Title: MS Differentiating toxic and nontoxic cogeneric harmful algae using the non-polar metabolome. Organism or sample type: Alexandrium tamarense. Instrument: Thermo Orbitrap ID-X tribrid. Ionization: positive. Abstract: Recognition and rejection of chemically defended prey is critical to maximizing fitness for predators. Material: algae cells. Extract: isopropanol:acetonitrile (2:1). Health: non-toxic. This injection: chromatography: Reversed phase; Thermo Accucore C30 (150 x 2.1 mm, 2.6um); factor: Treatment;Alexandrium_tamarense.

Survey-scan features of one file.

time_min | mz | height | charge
8.47 | 1653.491 | 3.1e6 | 1
8.47 | 549.488 | 1.0e6 | -
8.47 | 864.801 | 9.8e5 | 1
8.47 | 1660.485 | 6.5e5 | 1
8.47 | 904.833 | 5.5e5 | -
8.47 | 1808.536 | 4.4e5 | 1
8.47 | 963.685 | 4.1e5 | 1
8.48 | 878.817 | 1.9e6 | 1
8.48 | 1024.833 | 1.0e6 | 1
8.48 | 895.698 | 9.0e5 | 1
8.48 | 910.786 | 8.0e5 | 1
8.48 | 577.519 | 7.9e5 | 1
8.48 | 804.744 | 7.1e5 | 1
8.48 | 1213.032 | 6.6e5 | 1
8.48 | 1609.425 | 4.6e5 | 1
8.49 | 1943.523 | 4.0e6 | 1
8.49 | 974.817 | 2.9e6 | 1
8.49 | 523.472 | 1.4e6 | 1
8.49 | 1090.901 | 2.7e6 | 1
8.49 | 1606.415 | 1.9e6 | 1
8.49 | 1942.522 | 1.9e6 | -
8.49 | 1612.129 | 9.8e5 | 1
8.49 | 1575.444 | 8.2e5 | 1
8.49 | 1218.964 | 4.8e5 | 1
8.49 | 1586.113 | 4.5e5 | 1
8.49 | 1636.444 | 4.2e5 | -
8.50 | 801.695 | 3.4e6 | 1
8.50 | 1140.917 | 2.4e6 | 1
8.50 | 1280.958 | 8.6e5 | 1
8.50 | 858.791 | 5.4e5 | 1
8.50 | 830.719 | 5.0e5 | -
8.51 | 1658.447 | 1.2e6 | 1
8.52 | 916.797 | 1.7e6 | 1
8.52 | 906.791 | 1.4e6 | 1
8.53 | 958.880 | 3.5e6 | 1
8.53 | 882.791 | 6.8e5 | 1
8.53 | 909.810 | 5.5e5 | -
8.54 | 902.817 | 1.6e6 | 1
8.54 | 1705.522 | 1.5e6 | 1
8.54 | 1094.923 | 9.1e5 | -
8.54 | 1068.917 | 8.8e5 | 1
8.54 | 1118.931 | 7.7e5 | -
8.54 | 173.449 | 5.6e5 | -
8.54 | 901.798 | 4.6e5 | 1
8.54 | 575.503 | 4.4e5 | 1
8.54 | 551.503 | 4.2e5 | -
8.55 | 1679.507 | 2.7e6 | 1
8.55 | 1684.462 | 1.3e6 | 1
8.55 | 890.817 | 7.2e5 | 1
8.55 | 1121.872 | 5.7e5 | 1
8.56 | 972.802 | 3.6e6 | 1
8.56 | 1142.932 | 3.0e6 | 1
8.56 | 898.786 | 2.2e6 | 1
8.56 | 1116.917 | 1.9e6 | 1
8.56 | 1710.478 | 9.7e5 | 1
8.56 | 904.833 | 9.4e5 | 1
8.56 | 869.700 | 6.7e5 | 1
8.56 | 1162.995 | 4.4e5 | 1
8.56 | 1213.011 | 3.9e5 | -
8.57 | 1092.916 | 2.9e6 | 1
8.57 | 877.805 | 1.9e6 | -
8.57 | 1097.872 | 7.9e5 | 1
8.57 | 921.713 | 4.3e5 | 1
8.58 | 1244.979 | 7.3e5 | 1
8.59 | 1147.888 | 6.9e5 | -
8.60 | 728.659 | 2.1e6 | 1
8.60 | 1626.145 | 1.6e6 | 1
8.60 | 1220.979 | 6.6e5 | 1
8.60 | 733.614 | 4.7e5 | 1
8.60 | 1170.963 | 8.7e5 | 1
8.60 | 1148.891 | 8.5e5 | -
8.60 | 862.786 | 4.6e5 | -
8.61 | 1154.911 | 3.7e6 | 1
8.61 | 1133.851 | 2.2e6 | 1
8.61 | 1600.129 | 6.4e5 | 1
8.61 | 1212.989 | 5.5e5 | 1
8.61 | 1159.866 | 4.5e5 | 1
8.62 | 830.760 | 8.9e5 | 1
8.62 | 1198.974 | 8.2e5 | 1
8.65 | 900.802 | 1.4e6 | 1
8.66 | 1078.895 | 7.8e5 | 1
8.67 | 902.817 | 1.8e6 | 1
8.67 | 955.772 | 1.0e6 | 1
8.67 | 1034.911 | 5.9e5 | 1
8.67 | 1731.538 | 4.6e5 | 1
8.67 | 954.885 | 4.4e5 | 1
8.68 | 836.770 | 1.7e6 | 1
8.68 | 884.807 | 1.6e6 | 1
8.68 | 1781.554 | 8.9e5 | 1
8.68 | 1020.895 | 7.4e5 | 1
8.68 | 1831.569 | 5.6e5 | 1
8.68 | 1786.509 | 5.3e5 | 1
8.68 | 930.848 | 4.6e5 | 1
8.68 | 980.864 | 3.9e5 | 1
8.69 | 974.817 | 2.9e6 | 1
8.69 | 901.796 | 4.3e5 | -
8.70 | 952.833 | 1.3e6 | 1
8.70 | 945.731 | 6.3e5 | 1
8.70 | 1040.885 | 4.2e5 | 1
8.71 | 898.786 | 1.1e6 | 1
8.71 | 810.755 | 8.2e5 | 1
8.72 | 754.729 | 6.7e5 | 1
8.72 | 1246.994 | 3.9e5 | 1
8.72 | 1034.854 | 4.6e5 | 1
8.72 | 1957.575 | 4.6e5 | 1
8.73 | 1072.927 | 1.0e6 | 1
8.73 | 1196.978 | 6.2e5 | -
8.74 | 1007.804 | 1.6e6 | 1
8.75 | 981.788 | 2.5e6 | 1
8.75 | 1086.943 | 7.5e5 | 1
8.75 | 1149.903 | 5.7e5 | 1
8.76 | 1046.911 | 1.8e6 | 1
8.76 | 1060.927 | 1.4e6 | 1
8.76 | 413.266 | 1.4e6 | -
8.76 | 1099.888 | 4.7e5 | 1
8.76 | 856.776 | 4.0e5 | 1
8.77 | 1144.948 | 2.1e6 | 1
8.77 | 1189.010 | 4.6e5 | 1
8.78 | 1118.932 | 2.9e6 | -
8.78 | 1120.947 | 1.6e6 | 1
8.78 | 1070.932 | 1.4e6 | 1
8.78 | 1194.964 | 1.2e6 | 1
8.78 | 1123.888 | 7.9e5 | 1
8.78 | 1075.888 | 5.2e5 | 1
8.78 | 806.760 | 3.9e5 | 1
8.79 | 1094.932 | 1.3e6 | 1
8.79 | 719.574 | 1.1e6 | 1
8.80 | 369.352 | 2.5e6 | 1
8.80 | 1416.159 | 1.4e6 | 1
8.80 | 226.951 | 4.4e5 | -
8.81 | 824.771 | 6.2e5 | -
8.81 | 1042.901 | 3.9e5 | -
8.82 | 1170.955 | 1.1e6 | 1
8.82 | 1173.903 | 7.7e5 | 1
8.82 | 1000.833 | 5.2e5 | 1
8.82 | 1239.026 | 4.1e5 | 1
8.83 | 926.817 | 1.2e6 | 1
8.83 | 301.141 | 5.3e5 | -
8.83 | 414.270 | 4.6e5 | -
8.83 | 1044.917 | 4.5e5 | 1
8.84 | 900.802 | 2.5e6 | 1
8.84 | 1547.371 | 6.5e5 | 1
8.84 | 1552.326 | 4.5e5 | 1
8.85 | 881.757 | 3.5e6 | 1
8.85 | 904.833 | 1.0e6 | 1
8.86 | 960.895 | 3.4e6 | 1
8.86 | 1119.936 | 2.4e6 | -
8.86 | 879.811 | 1.4e6 | 1
8.86 | 908.807 | 1.1e6 | 1
8.87 | 1709.554 | 3.1e6 | 1
8.87 | 1714.509 | 8.5e5 | 1
8.87 | 902.817 | 7.7e5 | 1
8.87 | 871.715 | 7.7e5 | -
8.87 | 173.448 | 5.8e5 | -
8.87 | 848.844 | 4.4e5 | 1
8.87 | 991.716 | 4.2e5 | 1
8.87 | 361.222 | 4.0e5 | -
8.87 | 1222.995 | 3.9e5 | -
8.87 | 932.864 | 3.9e5 | 1
8.88 | 1168.948 | 3.6e6 | 1
8.88 | 1688.494 | 3.2e6 | 1
8.88 | 577.519 | 1.3e6 | 1
8.88 | 923.729 | 8.9e5 | 1
8.88 | 1715.544 | 7.1e5 | 1
8.88 | 173.449 | 4.9e5 | -
8.88 | 1575.403 | 4.9e5 | -
8.88 | 1241.063 | 4.9e5 | 1
8.88 | 1720.499 | 4.2e5 | 1
8.89 | 832.776 | 1.8e6 | 1
8.89 | 1657.523 | 1.1e6 | 1
8.89 | 551.503 | 1.1e6 | 1
8.89 | 892.833 | 9.5e5 | 1
8.89 | 952.869 | 7.8e5 | 1
8.89 | 778.765 | 6.5e5 | 1
8.89 | 1662.478 | 5.8e5 | 1
8.89 | 966.885 | 5.2e5 | 1
8.89 | 1246.019 | 4.2e5 | 1
8.90 | 878.817 | 3.1e6 | 1
8.90 | 906.849 | 1.7e6 | 1
8.90 | 887.746 | 9.8e5 | 1
8.92 | 894.849 | 2.5e6 | 1
8.92 | 1096.948 | 1.9e6 | 1
8.92 | 1146.963 | 1.8e6 | 1
8.92 | 829.726 | 1.7e6 | 1
8.92 | 886.822 | 8.2e5 | 1
8.92 | 872.719 | 4.4e5 | -
8.93 | 1120.948 | 3.4e6 | 1
8.93 | 908.864 | 1.7e6 | 1
8.93 | 936.838 | 1.3e6 | 1
8.93 | 1497.356 | 8.1e5 | 1
8.93 | 1502.311 | 6.4e5 | 1
8.93 | 1101.903 | 6.1e5 | 1
8.93 | 1003.852 | 4.4e5 | 1
8.94 | 1311.172 | 2.4e6 | 1
8.94 | 1125.903 | 1.0e6 | 1
8.94 | 369.352 | 6.3e5 | 1
8.94 | 1151.919 | 5.1e5 | 1
8.95 | 1170.963 | 3.7e6 | 1
8.95 | 664.603 | 1.8e6 | 1
8.95 | 1317.131 | 8.2e5 | 1
8.95 | 1316.127 | 6.0e5 | -
8.95 | 1026.849 | 5.7e5 | 1
8.95 | 903.821 | 5.0e5 | -
8.97 | 1198.994 | 1.0e6 | 1
8.97 | 1249.011 | 8.2e5 | 1
8.97 | 978.864 | 6.1e5 | 1
8.97 | 1241.042 | 5.4e5 | 1
8.97 | 1191.026 | 5.0e5 | 1
8.97 | 1205.042 | 4.5e5 | 1
8.98 | 1175.919 | 9.9e5 | 1
9.00 | 1020.917 | 6.6e5 | 1
9.00 | 804.781 | 4.8e5 | 1
9.00 | 1068.917 | 4.6e5 | 1
9.00 | 1255.057 | 4.5e5 | 1
9.01 | 742.650 | 7.0e5 | 1
9.01 | 878.796 | 3.9e5 | 1
9.02 | 1156.927 | 1.8e6 | 1
9.04 | 393.298 | 3.9e5 | 1
9.07 | 1094.932 | 1.2e6 | 1
9.07 | 1099.888 | 4.8e5 | 1
9.08 | 1197.982 | 1.1e6 | -
9.08 | 1028.864 | 7.8e5 | 1
9.08 | 983.804 | 6.9e5 | 1
9.08 | 1048.927 | 4.0e5 | 1
9.09 | 978.848 | 4.0e6 | 1
9.09 | 864.802 | 4.6e5 | 1
9.10 | 907.773 | 2.3e6 | 1
9.10 | 972.895 | 2.0e6 | 1
9.10 | 1036.927 | 1.5e6 | 1
9.10 | 986.911 | 1.4e6 | 1
9.11 | 957.788 | 3.1e6 | 1
9.11 | 1022.911 | 2.1e6 | 1
9.11 | 1072.948 | 9.9e5 | 1
9.13 | 1196.979 | 1.3e6 | -
9.13 | 1046.932 | 9.0e5 | 1
9.13 | 808.776 | 4.5e5 | 1
9.14 | 782.760 | 3.2e6 | 1
9.14 | 1172.979 | 2.1e6 | 1
9.14 | 1096.948 | 1.3e6 | 1
9.14 | 1070.932 | 5.6e5 | 1
9.15 | 852.838 | 8.1e5 | 1
9.15 | 1177.935 | 6.1e5 | 1
9.15 | 866.854 | 5.3e5 | 1
9.16 | 1103.919 | 1.1e6 | 1
9.16 | 787.715 | 9.7e5 | 1
9.16 | 926.817 | 4.0e5 | 1
9.17 | 1098.963 | 3.1e6 | 1
9.17 | 1169.042 | 7.4e5 | 1
9.17 | 1183.057 | 6.2e5 | 1
9.17 | 1101.903 | 4.3e5 | 1
9.17 | 1009.820 | 4.1e5 | 1
9.18 | 1004.864 | 2.2e6 | 1
9.18 | 1153.934 | 1.5e6 | 1
9.18 | 1219.057 | 8.9e5 | 1
9.18 | 1233.073 | 7.0e5 | 1
9.19 | 414.270 | 5.6e5 | -
9.19 | 834.791 | 9.5e5 | 1
9.20 | 1054.880 | 7.3e5 | 1
9.22 | 1124.970 | 5.3e5 | -
9.22 | 226.951 | 4.5e5 | -
9.24 | 1495.298 | 2.5e6 | 1
9.24 | 1500.253 | 7.5e5 | 1
9.24 | 761.621 | 6.5e5 | 1
9.25 | 1222.995 | 1.5e6 | 1
9.25 | 905.833 | 4.4e5 | -
9.26 | 1202.014 | 4.5e5 | 1
9.28 | 1405.250 | 5.1e5 | 1
9.29 | 962.911 | 4.1e6 | 1
9.29 | 928.833 | 1.8e6 | 1
9.29 | 1124.978 | 1.2e6 | -
9.29 | 906.849 | 5.9e5 | 1
9.29 | 1129.934 | 5.1e5 | 1
9.29 | 1315.203 | 4.3e5 | 1
9.30 | 1174.995 | 1.4e6 | 1
9.30 | 910.822 | 9.1e5 | 1
9.30 | 1201.010 | 5.5e5 | -
9.30 | 666.619 | 4.2e5 | 1
9.30 | 778.765 | 4.2e5 | 1
9.31 | 1030.880 | 3.0e6 | 1
9.31 | 1080.896 | 9.9e5 | 1
9.31 | 857.757 | 8.5e5 | 1
9.31 | 922.880 | 7.4e5 | 1
9.31 | 936.896 | 6.8e5 | 1
9.31 | 1073.951 | 6.0e5 | -
9.33 | 1006.895 | 3.1e6 | 1
9.33 | 1355.235 | 5.4e5 | 1
9.33 | 1303.203 | 4.9e5 | 1
9.33 | 1079.919 | 4.1e5 | -
9.34 | 1048.948 | 4.0e6 | 1
9.34 | 794.681 | 3.9e6 | 1
9.34 | 1053.903 | 1.1e6 | 1
9.34 | 706.650 | 1.1e6 | 1
9.34 | 1119.026 | 8.4e5 | 1
9.34 | 909.788 | 6.1e5 | 1
9.34 | 1133.042 | 5.8e5 | 1
9.34 | 962.854 | 4.6e5 | 1
9.35 | 1395.266 | 1.1e6 | 1
9.35 | 974.911 | 6.9e5 | 1
9.35 | 988.927 | 6.0e5 | 1
9.37 | 1122.964 | 2.9e6 | 1
9.37 | 1184.958 | 1.0e6 | 1
9.37 | 1127.919 | 6.5e5 | 1
9.37 | 1193.042 | 5.4e5 | 1
9.39 | 1100.979 | 3.7e6 | 1
9.39 | 1105.935 | 8.3e5 | 1
9.39 | 1171.058 | 7.1e5 | 1
9.39 | 1185.073 | 4.5e5 | 1
9.40 | 1150.995 | 2.5e6 | 1
9.40 | 1155.950 | 4.7e5 | 1
9.41 | 1157.042 | 4.3e5 | 1
9.41 | 1195.057 | 4.3e5 | 1
9.42 | 1124.979 | 3.6e6 | 1
9.42 | 1072.948 | 2.1e6 | 1
9.42 | 1131.950 | 8.0e5 | 1
9.42 | 1129.934 | 5.4e5 | 1
9.42 | 1197.072 | 5.4e5 | 1
9.42 | 1143.026 | 5.2e5 | 1
9.42 | 1181.966 | 1.3e6 | 1
9.42 | 1000.927 | 1.1e6 | 1
9.42 | 1014.943 | 1.1e6 | 1
9.42 | 1203.026 | 9.1e5 | 1
9.42 | 1006.880 | 8.7e5 | 1
9.42 | 985.820 | 7.2e5 | 1
9.42 | 1064.958 | 5.8e5 | 1
9.42 | 1211.088 | 5.3e5 | 1
9.43 | 836.807 | 1.6e6 | 1
9.43 | 954.849 | 1.3e6 | 1
9.43 | 1247.089 | 9.4e5 | 1
9.43 | 935.804 | 9.1e5 | 1
9.43 | 458.420 | 8.9e5 | -
9.43 | 1261.104 | 7.3e5 | 1
9.43 | 1050.943 | 7.1e5 | 1
9.43 | 890.854 | 4.7e5 | 1
9.44 | 1032.896 | 2.1e6 | 1
9.44 | 880.869 | 1.2e6 | 1
9.44 | 815.747 | 1.1e6 | 1
9.44 | 894.885 | 1.0e6 | 1
9.44 | 1253.042 | 6.7e5 | 1
9.44 | 864.838 | 5.2e5 | 1
9.46 | 1303.058 | 7.1e5 | 1
9.46 | 464.373 | 5.6e5 | -
9.47 | 1098.964 | 7.5e5 | -
9.49 | 956.864 | 2.7e6 | 1
9.49 | 1050.964 | 4.7e5 | 1
9.50 | 976.927 | 1.9e6 | 1
9.50 | 990.943 | 1.7e6 | 1
9.50 | 911.804 | 1.2e6 | 1
9.50 | 1173.073 | 8.0e5 | 1
9.50 | 1107.950 | 6.1e5 | 1
9.50 | 1187.089 | 5.4e5 | 1
9.51 | 806.796 | 2.3e6 | 1
9.51 | 1147.058 | 1.2e6 | 1
9.51 | 1081.935 | 1.2e6 | 1
9.51 | 1161.073 | 1.0e6 | 1
9.51 | 1022.932 | 4.7e5 | 1
9.51 | 938.854 | 4.3e5 | 1
9.52 | 964.927 | 5.2e5 | 1
9.52 | 950.911 | 4.8e5 | 1
9.53 | 1319.234 | 1.7e6 | 1
9.54 | 1129.010 | 3.1e6 | 1
9.54 | 1359.266 | 8.2e5 | 1
9.54 | 1307.234 | 4.7e5 | 1
9.54 | 1133.966 | 4.5e5 | 1
9.54 | 1199.089 | 4.4e5 | 1
9.54 | 668.634 | 4.2e5 | 1
9.54 | 932.864 | 3.3e6 | 1
9.54 | 1179.026 | 2.0e6 | 1
9.54 | 770.681 | 1.1e6 | 1
9.55 | 836.728 | 1.8e6 | 1
9.55 | 1293.219 | 1.8e6 | 1
9.55 | 369.352 | 9.5e5 | 1
9.55 | 1333.250 | 5.7e5 | 1
9.55 | 1105.935 | 4.5e5 | 1
9.56 | 1100.979 | 3.3e6 | 1
9.56 | 1267.203 | 1.3e6 | 1
9.56 | 1171.057 | 4.9e5 | 1
9.56 | 1185.073 | 4.4e5 | 1
9.56 | 894.849 | 4.2e5 | -
9.57 | 1034.911 | 2.7e6 | 1
9.57 | 338.342 | 7.5e5 | -
9.58 | 1078.974 | 1.7e6 | 1
9.58 | 1042.974 | 1.3e6 | 1
9.58 | 1013.851 | 9.5e5 | 1
9.58 | 963.835 | 8.0e5 | 1
9.58 | 472.436 | 4.2e5 | -
9.59 | 1028.958 | 1.7e6 | 1
9.59 | 1092.989 | 1.4e6 | 1
9.61 | 838.822 | 9.2e5 | 1
9.61 | 1078.995 | 4.6e5 | 1
9.63 | 1105.011 | 3.4e6 | 1
9.63 | 1131.026 | 3.0e6 | 1
9.63 | 1109.966 | 5.3e5 | 1
9.63 | 1215.120 | 4.9e5 | 1
9.64 | 1175.089 | 6.9e5 | 1
9.64 | 1201.104 | 5.9e5 | 1
9.64 | 1189.104 | 5.7e5 | 1
9.64 | 1050.964 | 4.3e5 | 1
9.64 | 1135.982 | 4.2e5 | 1
9.66 | 908.864 | 3.7e6 | 1
9.66 | 1004.958 | 1.1e6 | 1
